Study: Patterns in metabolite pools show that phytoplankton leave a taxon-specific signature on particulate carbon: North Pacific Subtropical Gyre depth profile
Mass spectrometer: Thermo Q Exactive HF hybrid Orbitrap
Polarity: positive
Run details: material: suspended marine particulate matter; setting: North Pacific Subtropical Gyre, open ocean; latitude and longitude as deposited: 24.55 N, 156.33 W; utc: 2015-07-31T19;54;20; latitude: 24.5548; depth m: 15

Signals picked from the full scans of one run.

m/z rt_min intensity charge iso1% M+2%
304.811 0.78 2.4e5 - - -
200.962 0.78 2.3e5 - - -
234.827 0.78 2.2e5 - - -
268.872 0.78 2.1e5 - - -
152.042 0.78 2.0e5 - - -
298.044 0.78 1.8e5 - - -
273.856 0.78 1.7e5 - - -
271.129 0.79 2.0e5 - - -
173.127 0.79 1.9e5 - - -
153.077 0.79 6.3e5 - - -
102.022 0.79 5.8e5 - - -
150.059 0.79 5.8e5 - - -
152.141 0.79 5.5e5 - - -
401.130 0.79 3.6e5 - - -
142.007 0.79 2.5e5 - - -
116.082 0.79 1.6e5 - - -
91.045 0.79 1.4e5 - - -
260.197 0.80 6.4e5 - - -
233.150 0.80 5.7e5 - - -
168.565 0.80 5.7e5 - - -
114.067 0.80 4.6e5 - - -
129.053 0.80 4.2e5 - - -
176.066 0.80 3.1e5 - - -
141.114 0.80 3.0e5 - - -
167.566 0.80 2.5e5 - - -
262.933 0.80 2.4e5 - - -
156.077 0.80 2.2e5 - - -
298.078 0.80 1.9e5 - - -
119.036 0.80 1.2e5 - - -
114.559 0.80 6.3e5 - - -
200.076 0.80 6.0e5 - - -
208.653 0.80 5.9e5 2 20 -
180.030 0.80 4.4e5 - - -
255.098 0.80 4.1e5 - - -
156.984 0.80 4.0e5 - - -
260.161 0.80 4.0e5 - - -
189.076 0.80 3.0e5 - - -
159.113 0.80 2.9e5 - - -
136.001 0.80 2.4e5 - - -
174.118 0.80 2.0e5 - - -
166.121 0.80 1.9e5 - - -
128.082 0.80 1.6e5 - - -
329.171 0.80 1.6e5 - - -
180.062 0.80 1.5e5 - - -
176.033 0.80 1.5e5 - - -
213.135 0.80 1.3e5 - - -
154.098 0.80 1.2e5 - - -
223.057 0.81 6.3e5 - - -
145.108 0.81 6.1e5 - - -
246.964 0.81 5.3e5 - - -
237.032 0.81 5.3e5 - - -
122.072 0.81 5.1e5 - - -
167.074 0.81 5.1e5 - - -
243.059 0.81 5.0e5 - - -
136.062 0.81 4.4e5 - - -
266.075 0.81 4.3e5 - - -
191.034 0.81 4.3e5 - - -
162.998 0.81 4.2e5 - - -
244.014 0.81 4.1e5 - - -
183.034 0.81 3.4e5 - - -
198.008 0.81 3.3e5 - - -
224.982 0.81 3.0e5 - - -
123.055 0.81 2.6e5 - - -
454.979 0.81 2.5e5 - - -
304.922 0.81 2.4e5 - - -
300.036 0.81 2.2e5 - - -
165.051 0.81 2.1e5 - - -
421.031 0.81 2.0e5 - - -
248.961 0.81 1.9e5 - - -
246.091 0.81 1.8e5 - - -
186.028 0.81 1.7e5 - - -
127.073 0.81 1.5e5 - - -
276.156 0.81 1.4e5 - - -
175.949 0.81 1.2e5 - - -
234.539 0.81 6.9e5 - - -
187.060 0.81 5.3e5 - - -
184.980 0.81 4.4e5 - - -
208.530 0.81 4.0e5 - - -
228.036 0.81 3.8e5 - - -
296.047 0.81 3.6e5 - - -
206.037 0.81 3.5e5 - - -
166.087 0.81 3.4e5 - - -
200.041 0.81 3.3e5 - - -
141.047 0.81 2.9e5 - - -
209.045 0.81 2.5e5 - - -
239.034 0.81 2.2e5 - - -
416.045 0.81 2.2e5 - - -
214.026 0.81 2.2e5 - - -
411.067 0.81 2.1e5 - - -
443.013 0.81 2.0e5 - - -
449.994 0.81 2.0e5 - - -
126.066 0.81 2.0e5 - - -
438.028 0.81 1.8e5 - - -
427.045 0.81 1.7e5 - - -
242.939 0.81 1.7e5 - - -
214.943 0.81 1.2e5 - - -
221.084 0.82 3.0e5 - - -
345.103 0.82 2.2e5 - - -
138.103 0.82 1.8e5 - - -
230.139 0.82 1.5e5 - - -
465.122 0.82 1.4e5 - - -
103.087 0.82 5.5e5 - - -
127.087 0.82 3.1e5 - - -
180.575 0.82 2.9e5 - - -
169.977 0.82 1.6e5 - - -
171.993 0.82 1.6e5 - - -
237.091 0.82 1.1e5 - - -
166.046 0.82 8.7e4 - - -
141.066 0.83 4.1e5 - - -
689.212 0.83 1.7e5 - - -
157.939 0.83 1.3e5 - - -
341.995 0.83 1.2e5 - - -
339.997 0.83 1.2e5 - - -
245.936 0.83 1.2e5 - - -
176.868 0.83 1.2e5 - - -
177.946 0.83 8.7e4 - - -
302.917 0.83 8.1e4 - - -
290.788 0.83 1.8e5 - - -
268.872 0.83 1.8e5 - - -
232.829 0.83 1.5e5 - - -
277.850 0.83 1.3e5 - - -
139.098 0.83 1.3e5 - - -
430.697 0.83 1.2e5 - - -
346.889 0.83 1.0e5 - - -
244.024 0.83 9.7e4 - - -
250.804 0.83 9.6e4 - - -
235.170 0.83 9.4e4 - - -
264.048 0.83 9.2e4 - - -
236.824 0.83 9.0e4 - - -
228.233 0.83 8.8e4 - - -
290.848 0.83 8.7e4 - - -
345.605 0.83 8.7e4 - - -
292.785 0.84 3.1e5 - - -
198.965 0.84 3.0e5 - - -
261.145 0.84 2.8e5 - - -
228.924 0.84 1.7e5 - - -
193.090 0.84 1.6e5 - - -
285.145 0.84 1.6e5 - - -
374.736 0.84 1.4e5 - - -
304.914 0.84 1.1e5 - - -
432.694 0.84 9.8e4 - - -
308.763 0.84 9.1e4 - - -
158.964 0.84 8.8e4 - - -
115.095 0.84 8.7e4 - - -
194.118 0.84 8.2e4 - - -
186.113 0.85 4.0e5 - - -
251.940 0.85 3.7e5 - - -
350.744 0.85 2.4e5 - - -
229.958 0.85 2.3e5 - - -
352.741 0.85 2.2e5 - - -
199.988 0.85 1.6e5 - - -
95.061 0.85 1.6e5 - - -
336.860 0.85 1.5e5 - - -
215.139 0.85 1.4e5 - - -
254.884 0.85 1.3e5 - - -
194.929 0.85 1.2e5 - - -
258.981 0.85 1.2e5 - - -
196.108 0.85 1.2e5 - - -
174.871 0.85 1.1e5 - - -
338.797 0.85 1.1e5 - - -
354.738 0.85 1.1e5 - - -
287.897 0.85 1.1e5 - - -
340.794 0.85 1.0e5 - - -
410.700 0.85 1.0e5 - - -
394.819 0.85 9.9e4 - - -
324.809 0.85 9.9e4 - - -
180.895 0.85 9.8e4 - - -
362.770 0.85 9.6e4 - - -
297.933 0.85 9.6e4 - - -
233.968 0.85 9.5e4 - - -
170.093 0.85 9.4e4 - - -
213.983 0.85 9.0e4 - - -
370.741 0.85 8.9e4 - - -
133.061 0.85 8.7e4 - - -
270.869 0.85 8.6e4 - - -
291.831 0.85 8.2e4 - - -
225.926 0.85 8.2e4 - - -
288.851 0.85 7.9e4 - - -
396.816 0.85 7.7e4 - - -
130.098 0.85 7.3e5 - - -
110.020 0.85 6.1e5 - - -
203.139 0.85 5.1e5 - - -
119.082 0.85 4.7e5 - - -
129.066 0.85 4.6e5 - - -
142.098 0.85 3.5e5 - - -
115.051 0.85 2.0e5 - - -
174.527 0.85 1.6e5 - - -
167.129 0.85 1.2e5 - - -
162.002 0.85 1.1e5 - - -
137.082 0.85 1.1e5 - - -
267.918 0.85 1.1e5 - - -
111.021 0.85 9.1e4 - - -
193.974 0.85 8.9e4 - - -
128.951 0.85 7.8e4 - - -
321.846 0.85 7.5e4 - - -
170.041 0.85 6.6e4 - - -
98.072 0.86 6.6e5 - - -
142.939 0.86 4.8e5 - - -
140.082 0.86 4.2e5 - - -
100.087 0.86 2.7e5 - - -
